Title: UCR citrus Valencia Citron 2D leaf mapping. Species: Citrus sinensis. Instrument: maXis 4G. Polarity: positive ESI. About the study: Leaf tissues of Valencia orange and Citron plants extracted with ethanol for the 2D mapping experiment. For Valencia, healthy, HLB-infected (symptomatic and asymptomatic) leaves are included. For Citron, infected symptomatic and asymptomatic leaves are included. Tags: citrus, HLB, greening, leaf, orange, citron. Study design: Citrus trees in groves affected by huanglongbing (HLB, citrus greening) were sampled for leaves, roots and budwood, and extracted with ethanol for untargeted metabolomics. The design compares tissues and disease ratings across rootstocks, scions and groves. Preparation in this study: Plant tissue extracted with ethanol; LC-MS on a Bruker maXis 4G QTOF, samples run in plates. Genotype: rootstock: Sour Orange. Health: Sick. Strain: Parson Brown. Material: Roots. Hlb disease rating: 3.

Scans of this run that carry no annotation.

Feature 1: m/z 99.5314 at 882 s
over 33%	87.0053 97.0092 98.0084
8 to 33%	88.0052 88.0219 96.0081
up to 8%	83.0143 90.9497 94.9438 97.1317

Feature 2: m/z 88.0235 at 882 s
over 33%	82.0150

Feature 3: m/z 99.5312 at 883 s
over 33%	87.0051 88.0054 88.0227 96.0099 97.0098 98.0070
8 to 33%	76.9322 97.0288
up to 8%	90.9471 93.9405

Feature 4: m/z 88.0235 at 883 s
over 33%	77.9999 86.0073 86.5046
8 to 33%	85.5220

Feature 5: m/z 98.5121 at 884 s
over 33%	87.0041 96.0096
8 to 33%	97.0091
up to 8%	77.9980 88.0042 89.0106 90.9474 94.0146 95.0121 95.9604

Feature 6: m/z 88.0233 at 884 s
over 33%	86.0066
8 to 33%	74.9374 77.0015 77.8755 77.9999 80.1092

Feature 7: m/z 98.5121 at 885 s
over 33%	87.0045 96.0097
8 to 33%	86.0064 97.0088
up to 8%	78.0016 88.0019 88.0235 90.9497 95.0135 96.1071

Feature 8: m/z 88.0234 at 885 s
over 33%	77.0080 77.9989 85.9934 86.0064 88.0242

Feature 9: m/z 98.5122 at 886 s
over 33%	87.0043 96.0094
up to 8%	77.0040 77.9995 86.0072 88.9511 90.9486 94.9915 95.0111 97.0110

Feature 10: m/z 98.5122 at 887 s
over 33%	87.0044 96.0095
up to 8%	77.9986 79.0025 88.0040 90.0087 90.9486 95.0105 97.0104

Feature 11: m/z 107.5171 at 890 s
over 33%	86.0062 95.0107
8 to 33%	87.0067 88.0217 90.9464 94.9857 96.0074 98.0133 99.0149 104.0164

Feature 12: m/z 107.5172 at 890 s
over 33%	86.0062 95.0119
8 to 33%	87.0053 96.0097
up to 8%	77.0057 90.9481 97.9554 98.0131 99.9436 104.0349

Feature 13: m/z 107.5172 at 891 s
over 33%	86.0065 95.0122
8 to 33%	87.0028 90.9024 98.0129 99.0135
up to 8%	88.9502 95.0302 96.0091 105.0156

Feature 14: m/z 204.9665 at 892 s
over 33%	192.0383
8 to 33%	108.9595 114.9717 160.0178 169.0264 172.0237 183.0313 183.0849 185.0605 193.0379

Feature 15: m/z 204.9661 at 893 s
over 33%	192.0367 204.9655
8 to 33%	160.0202 169.0214 172.0336 176.9738 185.0579 187.0637 188.0459 201.0425

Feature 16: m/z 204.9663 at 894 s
over 33%	160.0138 172.0273 185.0575 192.0369
8 to 33%	108.9603 151.0045 161.0331 169.0240 181.0314 184.9624

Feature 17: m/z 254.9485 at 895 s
over 33%	213.9236
8 to 33%	169.9372 176.9406 183.8830 203.9373 212.9645 226.2868 231.9349 234.9469 249.9472

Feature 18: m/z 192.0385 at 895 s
over 33%	123.9657 160.0083 161.0224 167.9588 168.9226 168.9524 170.0391 170.9299 183.0348 186.9323

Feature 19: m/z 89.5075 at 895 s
over 33%	87.0047
up to 8%	77.9984 86.0074 87.0341

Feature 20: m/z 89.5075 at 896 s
over 33%	87.0045
up to 8%	77.9988 81.0949 86.0087 87.0710

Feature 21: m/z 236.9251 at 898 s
over 33%	169.9313 213.9211
8 to 33%	168.9195 178.9119 183.9128 201.9228 202.9384 204.9396 225.9544 231.9339

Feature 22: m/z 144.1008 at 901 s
over 33%	97.9674 113.9628 131.9751 144.1017
8 to 33%	84.9585 115.9776 118.9576 122.0188 128.9514 136.9521

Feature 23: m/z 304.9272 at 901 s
over 33%	263.9044
8 to 33%	178.8723 228.0935 253.8732 264.8847 264.9207 280.8622 281.8794 281.9154 286.9140

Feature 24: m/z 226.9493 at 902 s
over 33%	163.9405 181.9497 186.9554 204.9687
8 to 33%	118.9433 145.9292 171.0421 175.0373 184.9688 213.0540

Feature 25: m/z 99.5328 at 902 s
over 33%	87.0046 96.0097
8 to 33%	90.9485
up to 8%	77.9992 82.9997 86.0085 88.0040 95.0128 97.0097 98.0075
